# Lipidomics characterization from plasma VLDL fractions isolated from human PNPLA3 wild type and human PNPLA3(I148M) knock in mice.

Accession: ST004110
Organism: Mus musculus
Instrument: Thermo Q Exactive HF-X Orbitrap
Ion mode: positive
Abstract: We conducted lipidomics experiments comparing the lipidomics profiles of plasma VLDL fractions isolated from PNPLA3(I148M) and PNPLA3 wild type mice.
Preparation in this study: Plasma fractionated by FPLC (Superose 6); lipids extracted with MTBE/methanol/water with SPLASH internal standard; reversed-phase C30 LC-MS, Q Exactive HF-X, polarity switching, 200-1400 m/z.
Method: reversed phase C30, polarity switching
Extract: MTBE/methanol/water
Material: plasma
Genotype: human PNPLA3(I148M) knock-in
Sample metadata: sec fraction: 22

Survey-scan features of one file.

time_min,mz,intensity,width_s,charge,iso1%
20.87,339.3451,4.3e5,63,-,-
20.87,350.2980,4.1e5,237,-,-
20.87,214.1299,3.8e5,71,-,-
20.87,856.7461,3.8e5,5,-,-
20.87,713.6560,3.3e5,18,-,-
20.87,289.1620,3.1e5,36,-,-
20.87,215.1754,3.0e5,20,-,-
20.87,248.1241,2.7e5,35,-,-
20.87,212.1587,2.7e5,294,-,-
20.87,210.0985,2.7e5,19,-,-
20.87,921.7750,2.5e5,4,-,-
20.87,669.6273,2.4e5,14,-,-
20.87,686.6573,2.4e5,33,-,-
20.87,212.1394,2.4e5,15,-,-
20.87,341.1570,1.9e5,11,-,-
20.88,968.8862,3.1e5,18,-,-
20.88,285.1670,3.0e5,270,-,-
20.88,309.1305,2.7e5,17,-,-
20.88,282.1176,1.9e5,15,-,-
20.90,254.1244,3.5e5,33,-,-
20.90,549.5367,3.2e5,17,-,-
20.90,279.1064,2.9e5,128,-,-
20.91,645.6659,3.0e5,45,-,-
20.91,684.6121,2.9e5,67,-,-
20.91,246.1202,2.7e5,18,-,-
20.91,675.6589,2.7e5,36,-,-
20.91,283.2128,2.6e5,14,-,-
20.91,771.6698,2.4e5,8,-,-
20.92,705.5861,3.6e5,14,-,-
20.92,1000.8319,2.5e5,10,-,-
20.92,680.5802,2.2e5,3,-,-
20.92,325.1983,2.1e5,14,-,-
20.92,211.0966,2.0e5,10,-,-
20.94,230.6987,4.7e5,5,-,-
20.94,990.8265,4.0e5,3,-,-
20.94,230.9422,3.9e5,5,-,-
20.94,748.5249,3.5e5,35,-,-
20.94,339.1391,3.1e5,19,-,-
20.94,230.9493,2.9e5,4,-,-
20.94,577.5158,2.9e5,12,-,-
20.94,978.8175,2.9e5,6,-,-
20.94,989.8255,2.8e5,3,-,-
20.94,717.6141,2.5e5,15,-,-
20.94,725.6883,2.4e5,15,-,-
20.97,393.3202,3.7e5,33,-,-
20.97,260.1354,3.3e5,15,-,-
20.97,638.6273,2.9e5,9,-,-
20.97,425.3663,2.8e5,17,-,-
20.97,390.2978,2.4e5,14,-,-
20.97,690.6963,2.4e5,11,-,-
20.97,551.2409,2.2e5,14,-,-
20.97,343.2242,2.1e5,14,-,-
20.97,255.2179,2.1e5,11,-,-
20.98,705.6385,5.2e5,20,-,-
20.98,255.1816,3.6e5,315,-,-
20.98,979.7709,3.4e5,5,-,-
20.98,957.8247,3.3e5,11,1,72
20.98,277.1406,3.1e5,137,-,-
20.98,255.0750,2.6e5,7,-,-
20.98,782.7243,2.3e5,5,-,-
20.98,765.7196,2.2e5,9,-,-
20.98,430.3644,2.1e5,11,-,-
20.98,726.6107,2.1e5,16,-,-
20.98,341.1933,2.0e5,16,-,-
21.00,891.7420,4.8e5,5,1,55
21.00,517.2566,4.0e5,20,-,-
21.00,315.1776,3.4e5,383,-,-
21.00,989.8637,2.5e5,9,-,-
21.00,770.6905,2.4e5,7,-,-
21.00,561.5722,2.2e5,9,-,-
21.00,243.1815,2.0e5,8,-,-
21.00,221.1011,1.9e5,11,-,-
21.01,310.2350,4.7e5,20,-,-
21.01,722.5893,4.1e5,16,-,-
21.01,685.4361,3.5e5,11,-,-
21.01,709.6139,3.3e5,17,-,-
21.01,207.0854,3.0e5,18,-,-
21.01,406.3108,2.8e5,6,-,-
21.01,406.2932,2.0e5,9,-,-
21.01,369.2976,1.9e5,7,-,-
21.01,407.3353,1.7e5,8,-,-
21.03,376.3185,4.6e5,20,-,-
21.03,413.2663,3.9e5,15,-,-
21.03,365.1360,3.2e5,14,-,-
21.03,219.1449,2.7e5,19,-,-
21.03,237.1334,2.3e5,11,-,-
21.03,301.1621,2.2e5,15,-,-
21.03,268.1021,2.1e5,12,-,-
21.03,702.5371,2.1e5,11,-,-
21.03,740.7017,1.7e5,5,-,-
21.04,839.7113,5.1e5,8,1,50
21.04,955.7682,4.2e5,17,-,-
21.04,227.1002,3.1e5,158,-,-
21.04,1007.8637,3.0e5,18,-,-
21.04,759.6739,2.6e5,16,-,-
21.04,409.3121,2.6e5,10,-,-
21.04,761.6714,1.9e5,10,-,-
21.04,409.1983,1.7e5,6,-,-
21.06,374.3028,4.3e5,132,-,-
21.07,913.8047,5.1e5,14,1,47
21.07,272.1548,3.1e5,18,-,-
21.07,231.1953,2.9e5,5,-,-
21.07,443.1831,2.7e5,15,-,-
21.07,329.1934,2.7e5,12,-,-
21.07,283.0803,2.4e5,13,-,-
21.07,268.1760,2.0e5,9,-,-
21.07,432.2808,1.7e5,11,-,-
21.07,295.2492,1.7e5,10,-,-
21.09,392.3134,3.4e5,15,-,-
21.09,945.7327,2.9e5,7,-,-
21.09,266.1728,2.5e5,8,-,-
21.09,452.3579,2.0e5,9,-,-
21.09,320.2559,1.8e5,9,-,-
21.09,231.4465,1.7e5,4,-,-
21.09,275.1465,1.4e5,4,-,-
21.10,224.6915,3.5e5,6,-,-
21.10,239.0801,2.7e5,16,-,-
21.10,600.4686,2.4e5,10,-,-
21.10,266.1473,1.9e5,17,-,-
21.10,341.1115,1.9e5,7,-,-
21.11,714.6041,5.0e5,3,-,-
21.11,237.0959,4.5e5,140,-,-
21.11,919.7172,4.4e5,4,1,39
21.11,715.6063,3.8e5,4,-,-
21.11,353.1547,3.5e5,193,-,-
21.11,229.1660,2.9e5,157,-,-
21.11,941.8285,2.7e5,4,-,-
21.11,1071.9407,2.7e5,11,-,-
21.11,288.2532,2.7e5,23,-,-
21.11,637.6243,2.6e5,5,-,-
21.11,224.9425,2.5e5,3,-,-
21.11,313.1620,1.9e5,12,-,-
21.13,369.3508,4.2e5,12,-,-
21.13,978.8382,3.5e5,10,-,-
21.13,540.4474,3.5e5,6,-,-
21.13,213.0982,2.9e5,137,-,-
21.13,224.9489,2.2e5,4,-,-
21.13,272.9696,2.2e5,13,-,-
21.13,263.1491,1.9e5,4,-,-
21.14,231.1449,4.8e5,6,-,-
21.14,617.6347,4.5e5,69,-,-
21.14,227.1755,3.5e5,396,-,-
21.14,309.2277,3.0e5,54,-,-
21.14,542.4267,2.1e5,7,-,-
21.16,689.6926,4.4e5,55,-,-
21.16,647.6273,4.1e5,57,-,-
21.16,752.5212,3.9e5,62,-,-
21.16,336.3258,3.9e5,3,-,-
21.16,338.2171,3.5e5,7,-,-
21.16,388.2542,3.3e5,75,-,-
21.16,384.3470,2.7e5,7,-,-
21.17,307.2489,2.9e5,50,-,-
21.19,870.8269,4.8e5,5,-,-
21.19,229.1993,4.3e5,272,-,-
21.19,409.2547,4.3e5,72,-,-
21.19,549.5360,3.1e5,11,-,-
21.22,319.2839,3.4e5,10,-,-
21.23,235.1301,3.7e5,16,-,-
21.25,257.1244,5.8e5,134,-,-
21.25,213.1596,5.7e5,14,-,-
21.25,498.4002,5.1e5,35,-,-
21.25,224.1756,5.0e5,19,-,-
21.25,280.0966,4.0e5,17,-,-
21.25,679.6357,3.9e5,9,-,-
21.25,970.8589,3.6e5,6,-,-
21.25,351.3295,3.4e5,12,-,-
21.25,510.4047,3.0e5,64,-,-
21.25,293.2697,2.8e5,23,-,-
21.26,665.5985,4.8e5,6,-,-
21.26,393.3204,4.8e5,249,-,-
21.26,420.3315,4.6e5,11,-,-
21.26,512.3015,4.3e5,30,-,-
21.26,201.1597,3.9e5,32,-,-
21.26,213.0868,3.2e5,41,-,-
21.26,237.1335,2.7e5,62,-,-
21.27,359.1674,5.6e5,152,-,-
21.27,614.4845,5.2e5,29,-,-
21.27,719.6481,4.6e5,8,-,-
21.27,279.0931,4.6e5,17,-,-
21.27,212.4389,4.0e5,5,-,-
21.27,235.1550,2.9e5,25,-,-
21.29,993.7841,5.3e5,7,-,-
21.29,319.1725,5.0e5,254,-,-
21.29,306.2718,4.8e5,27,-,-
21.29,212.4445,3.9e5,5,-,-
21.29,859.7608,3.9e5,8,-,-
21.29,239.0802,2.7e5,19,-,-
21.29,266.1475,2.6e5,16,-,-
21.30,869.6990,5.1e5,7,-,-
21.30,748.5273,4.0e5,5,-,-
21.30,212.1493,3.6e5,105,-,-
21.30,344.2280,3.6e5,256,-,-
21.30,248.0454,3.3e5,73,-,-
21.30,661.6622,2.9e5,7,-,-
21.30,421.3517,2.6e5,14,-,-
21.32,786.6820,4.9e5,26,-,-
21.32,246.1203,2.4e5,86,-,-
21.32,263.1490,2.0e5,6,-,-
21.33,785.6721,5.4e5,8,-,-
21.33,295.1877,2.2e5,18,-,-
21.33,232.1546,2.1e5,17,-,-
21.33,313.9963,1.8e5,15,-,-
21.33,373.1833,1.6e5,18,-,-
21.35,350.2665,3.8e5,60,-,-
21.35,415.3033,2.6e5,17,-,-
21.35,276.1192,2.6e5,85,-,-
21.35,619.5963,2.2e5,17,-,-
21.35,939.8205,2.2e5,4,-,-
21.35,227.1867,2.1e5,17,-,-
21.35,584.4743,2.0e5,4,-,-
21.35,337.2343,2.0e5,16,-,-
21.35,243.1567,1.9e5,9,-,-
21.35,646.6695,1.8e5,9,-,-
21.35,254.1611,1.8e5,7,-,-
21.36,921.7314,3.2e5,5,1,69
21.36,443.3347,2.3e5,17,-,-
21.36,452.3582,1.8e5,15,-,-
21.36,284.2947,1.6e5,10,-,-
21.36,295.2128,1.5e5,6,-,-
21.38,369.3515,5.7e5,7,-,-
21.38,283.0803,2.7e5,18,-,-
21.38,989.8631,2.3e5,16,-,-
21.38,248.1868,2.1e5,15,-,-
21.38,240.1706,1.9e5,18,-,-
21.38,227.0703,1.9e5,18,-,-
21.39,887.7903,5.4e5,11,-,-
21.39,367.3364,2.4e5,5,-,-
21.39,240.1455,2.0e5,11,-,-
21.39,432.2384,1.8e5,14,-,-
21.39,261.1962,1.8e5,7,-,-
21.39,453.3985,1.4e5,5,-,-
21.41,365.1360,2.7e5,84,-,-
21.41,716.6193,2.6e5,4,-,-
21.41,249.1560,2.1e5,21,-,-
21.41,730.6592,1.8e5,9,-,-
21.42,934.8284,3.4e5,4,-,-
21.42,388.2543,2.3e5,19,-,-
21.42,990.8654,2.1e5,12,-,-
21.42,240.1081,1.6e5,6,-,-
21.44,1021.8579,3.9e5,7,1,68
21.44,226.9515,2.7e5,18,-,-
21.44,690.6964,1.8e5,16,-,-
21.44,518.2600,1.8e5,9,-,-
21.44,311.1449,1.8e5,9,-,-
21.44,221.1759,1.7e5,7,-,-
21.44,739.7045,1.6e5,7,-,-
21.44,341.1570,1.6e5,11,-,-
21.45,841.7269,5.1e5,5,-,-
21.45,413.2663,4.7e5,17,-,-
21.45,1002.8498,3.5e5,5,1,68
21.45,739.5743,3.4e5,35,-,-
21.45,344.1763,3.3e5,17,-,-
21.45,561.5724,2.1e5,9,-,-
21.45,659.6044,2.1e5,16,-,-
21.45,262.0503,1.8e5,14,-,-
21.45,740.7018,1.8e5,11,-,-
21.45,787.6873,1.7e5,8,-,-
21.45,301.1263,1.7e5,5,-,-
21.45,327.1777,1.7e5,11,-,-
21.45,694.6912,1.5e5,10,-,-
21.45,244.1408,1.4e5,4,-,-
21.47,353.1547,3.5e5,19,-,-
21.47,241.0957,2.6e5,18,-,-
21.47,420.3319,2.0e5,8,-,-
21.48,938.8181,4.5e5,6,1,57
21.48,276.1068,3.4e5,20,-,-
21.48,221.1012,2.0e5,13,-,-
21.48,665.6000,1.9e5,8,-,-
21.48,425.2873,1.7e5,4,-,-
21.48,577.5693,1.6e5,8,-,-
21.48,311.2556,1.5e5,9,-,-
21.50,959.8409,5.6e5,7,1,57
21.50,929.7584,4.6e5,5,1,67
21.50,995.8396,4.0e5,4,1,58
21.50,337.1046,4.0e5,42,-,-
21.50,685.4364,3.5e5,16,-,-
21.50,443.1831,3.2e5,17,-,-
21.50,680.5789,3.2e5,26,-,-
21.50,287.1465,2.5e5,18,-,-
21.50,369.2977,1.8e5,16,-,-
21.50,204.1595,1.7e5,13,-,-
21.50,701.7291,1.6e5,4,-,-
21.50,444.3237,1.5e5,5,-,-
21.51,815.7126,3.2e5,9,-,-
21.51,726.6117,2.4e5,14,-,-
21.51,248.1243,2.0e5,16,-,-
21.51,270.1425,1.9e5,17,-,-
21.51,257.1360,1.7e5,7,-,-
21.51,440.3141,1.5e5,8,-,-
21.52,409.3121,3.1e5,16,-,-
21.52,248.1354,2.3e5,19,-,-
21.52,406.2932,1.9e5,12,-,-
21.52,669.6293,1.6e5,7,-,-
21.54,283.2245,2.9e5,20,-,-
21.54,266.1728,2.8e5,17,-,-
21.54,279.1441,1.6e5,9,-,-
21.55,761.6729,2.9e5,18,-,-
21.55,1070.0601,1.9e5,10,-,-
21.55,210.1602,1.8e5,21,-,-
21.55,409.1984,1.8e5,11,-,-
21.57,230.1240,2.8e5,54,-,-
21.57,584.4733,2.2e5,10,-,-
21.57,331.2093,2.1e5,16,-,-
21.57,365.1924,2.0e5,14,-,-
21.57,286.2377,1.8e5,9,-,-
21.57,934.8301,1.8e5,4,-,-
21.57,743.6785,1.7e5,11,-,-
21.58,942.8471,4.0e5,10,-,-
21.58,979.8516,3.5e5,23,-,-
21.58,940.8311,2.2e5,8,-,-
21.58,264.1812,1.9e5,6,-,-
21.58,261.2425,1.7e5,9,-,-
21.58,308.2432,1.7e5,17,-,-
21.60,225.7063,5.0e5,12,-,-
21.60,225.9502,4.9e5,11,-,-
21.60,729.6576,4.6e5,237,-,-
21.60,752.5215,4.1e5,47,-,-
21.60,364.3422,4.0e5,241,-,-
21.60,1007.8643,3.5e5,18,-,-
21.60,923.7466,3.5e5,4,-,-
21.60,225.9569,3.2e5,11,-,-
21.60,561.5724,2.8e5,66,-,-
21.60,259.1401,2.7e5,259,-,-
21.60,255.0750,2.7e5,19,-,-
21.60,261.0659,2.6e5,18,-,-
21.60,243.1816,2.6e5,20,-,-
21.60,319.2844,2.3e5,22,-,-
21.60,267.1567,2.3e5,11,-,-
21.60,430.3646,2.2e5,20,-,-
21.60,240.1082,2.1e5,17,-,-
21.61,527.4353,3.5e5,59,-,-
21.61,717.7243,3.2e5,69,-,-
21.61,1071.9400,3.0e5,64,-,-
21.61,291.2538,1.9e5,22,-,-
21.61,341.1116,1.8e5,17,-,-
21.61,605.5993,1.6e5,17,-,-
21.63,997.8105,4.2e5,7,-,-
21.63,281.1602,2.5e5,9,-,-
21.63,589.6035,2.3e5,35,-,-
21.63,253.1911,2.0e5,7,-,-
21.64,905.7580,3.6e5,4,1,66
21.64,995.8011,3.3e5,4,-,-
21.64,719.6500,2.9e5,11,-,-
21.64,877.2729,2.7e5,3,-,-
21.64,265.2023,2.6e5,28,-,-
21.64,703.6890,2.5e5,31,-,-
21.64,269.1606,2.5e5,44,-,-
21.64,542.4269,2.4e5,46,-,-
21.64,255.2180,2.2e5,17,-,-
21.64,251.1253,2.0e5,5,-,-
21.64,214.1802,1.9e5,11,-,-
21.64,325.1982,1.7e5,11,-,-
21.66,393.3328,4.9e5,16,-,-
21.66,668.6178,3.4e5,18,-,-
21.66,290.2338,3.2e5,145,-,-
21.66,968.8855,3.0e5,22,-,-
21.66,223.1918,3.0e5,52,-,-
21.66,667.6624,2.9e5,60,-,-
21.66,289.1623,2.4e5,63,-,-
21.66,212.9487,2.2e5,4,-,-
21.66,297.1671,2.1e5,18,-,-
21.66,244.1405,2.1e5,27,-,-
21.66,232.2036,2.0e5,4,-,-
21.67,212.6918,5.6e5,5,-,-
21.67,232.1122,4.1e5,81,-,-
21.67,212.6982,3.9e5,6,-,-
21.67,871.7175,3.5e5,5,-,-
21.67,212.9429,2.8e5,5,-,-
21.67,294.1552,2.3e5,49,-,-
21.67,483.2721,1.7e5,17,-,-
21.69,551.5034,4.8e5,7,-,-
21.69,338.2174,2.7e5,18,-,-
21.69,261.0659,2.6e5,64,-,-
21.69,766.7186,2.3e5,15,-,-
21.69,268.1398,2.0e5,13,-,-
21.70,229.1547,5.5e5,326,-,-
21.70,765.7203,2.7e5,22,-,-
21.70,969.8603,2.5e5,3,1,91
21.70,384.3472,2.3e5,28,-,-
21.70,227.1868,2.3e5,14,-,-
21.70,295.2493,2.0e5,24,-,-
21.71,938.8176,3.7e5,5,1,83
21.71,854.8003,3.5e5,5,-,-
21.71,689.6932,3.4e5,20,-,-
21.71,923.7465,3.3e5,6,1,73
21.71,315.1777,2.9e5,84,-,-
21.71,669.6284,2.0e5,7,-,-
21.73,902.9221,4.0e5,3,-,-
21.73,540.4479,3.0e5,67,-,-
21.73,719.5738,2.6e5,4,-,-
21.73,307.2491,2.4e5,27,-,-
21.73,357.1519,1.9e5,7,-,-
21.73,432.2803,1.8e5,6,-,-
21.73,646.6702,1.8e5,6,-,-
21.73,283.1873,1.5e5,11,-,-
21.74,248.1354,3.2e5,218,-,-
21.74,791.6897,1.5e5,5,-,-
21.76,934.8276,3.5e5,4,-,-
21.76,313.1619,2.4e5,43,-,-
21.76,694.6909,1.8e5,6,-,-
